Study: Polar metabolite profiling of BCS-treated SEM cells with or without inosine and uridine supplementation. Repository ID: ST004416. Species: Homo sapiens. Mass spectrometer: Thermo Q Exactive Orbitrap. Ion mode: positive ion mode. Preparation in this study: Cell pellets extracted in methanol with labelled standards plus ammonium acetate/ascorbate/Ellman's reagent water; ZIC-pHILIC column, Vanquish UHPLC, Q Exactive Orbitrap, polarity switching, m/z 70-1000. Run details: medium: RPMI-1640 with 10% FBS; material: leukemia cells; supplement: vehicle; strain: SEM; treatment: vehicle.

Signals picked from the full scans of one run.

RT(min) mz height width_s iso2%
9.38 245.077 1.2e5 16 -
9.38 124.039 8.5e4 9 -
9.40 204.050 4.3e5 14 -
9.40 335.097 2.2e5 34 -
9.40 219.057 1.7e5 99 -
9.40 524.106 1.4e5 21 -
9.40 231.069 1.3e5 55 -
9.40 433.331 1.3e5 63 -
9.40 332.045 1.2e5 14 -
9.40 230.175 1.1e5 86 -
9.40 182.045 1.1e5 10 -
9.40 271.027 1.0e5 13 -
9.40 147.029 9.2e4 8 -
9.40 283.175 9.0e4 36 -
9.40 172.116 8.8e4 17 -
9.42 264.127 4.0e5 15 -
9.42 262.103 3.3e5 17 -
9.42 264.071 2.5e5 56 -
9.42 449.034 1.9e5 10 -
9.42 364.056 1.7e5 39 -
9.42 283.078 1.4e5 143 -
9.42 193.159 1.3e5 143 -
9.42 389.070 1.1e5 15 -
9.42 414.076 1.0e5 10 -
9.42 189.039 1.0e5 6 -
9.42 164.128 1.0e5 53 -
9.42 118.050 8.0e4 6 -
9.44 209.003 1.7e5 27 -
9.44 444.079 1.5e5 10 -
9.44 410.373 1.3e5 204 -
9.44 256.030 9.7e4 6 -
9.46 236.076 3.2e5 19 -
9.46 375.090 2.1e5 37 -
9.46 232.140 1.1e5 20 -
9.48 221.077 5.0e5 14 -
9.48 477.085 2.9e5 49 -
9.48 187.021 1.6e5 21 -
9.48 379.027 1.6e5 35 -
9.48 156.102 9.5e4 31 -
9.48 314.146 8.8e4 131 -
9.50 160.097 9.8e4 29 -
9.52 251.087 5.0e5 7 -
9.52 239.066 4.7e5 7 -
9.52 112.087 1.5e5 20 -
9.52 371.315 1.2e5 7 -
9.52 123.080 1.2e5 94 -
9.52 570.457 9.5e4 7 -
9.52 796.619 8.9e4 31 -
9.52 358.367 8.6e4 10 -
9.54 243.026 1.5e5 15 -
9.54 812.614 1.3e5 58 -
9.54 548.504 1.1e5 17 -
9.54 526.431 1.0e5 91 -
9.54 411.113 9.6e4 15 -
9.54 242.175 9.0e4 20 -
9.56 433.095 2.6e5 38 -
9.56 391.086 1.6e5 50 -
9.56 300.201 1.3e5 105 -
9.56 283.018 1.2e5 17 -
9.56 126.055 1.0e5 77 -
9.56 188.128 9.1e4 85 -
9.56 172.024 8.0e4 24 -
9.56 319.161 8.0e4 7 -
9.56 138.091 7.9e4 27 -
9.58 335.073 6.0e5 14 -
9.58 248.087 2.4e5 19 -
9.58 401.070 1.1e5 58 -
9.58 290.240 8.9e4 6 -
9.58 396.394 6.9e4 19 -
9.59 338.076 1.7e5 19 -
9.59 400.305 7.3e4 15 -
9.61 184.049 2.7e5 26 -
9.61 303.068 1.8e5 27 -
9.61 290.145 1.7e5 15 -
9.61 172.061 9.8e4 12 -
9.61 350.326 7.8e4 24 -
9.63 340.027 2.4e5 36 -
9.63 357.055 1.5e5 14 -
9.63 142.123 8.2e4 45 -
9.63 189.196 7.3e4 35 -
9.63 477.368 6.7e4 15 -
9.65 164.103 7.9e5 5 -
9.65 231.097 7.8e5 6 -
9.65 277.102 7.6e5 5 -
9.65 365.082 7.0e5 6 -
9.65 319.077 6.9e5 5 -
9.65 239.066 6.6e5 6 -
9.65 407.043 6.3e5 6 -
9.65 257.076 6.0e5 7 -
9.65 295.113 5.7e5 7 -
9.65 279.090 1.6e5 13 -
9.65 129.066 1.4e5 48 -
9.65 302.243 1.1e5 29 -
9.65 449.337 8.3e4 20 -
9.65 72.044 7.2e4 14 -
9.67 184.008 2.9e5 19 -
9.67 184.141 2.8e5 9 -
9.69 447.074 2.3e5 34 -
9.69 265.111 1.3e5 48 -
9.69 518.257 6.9e4 24 -
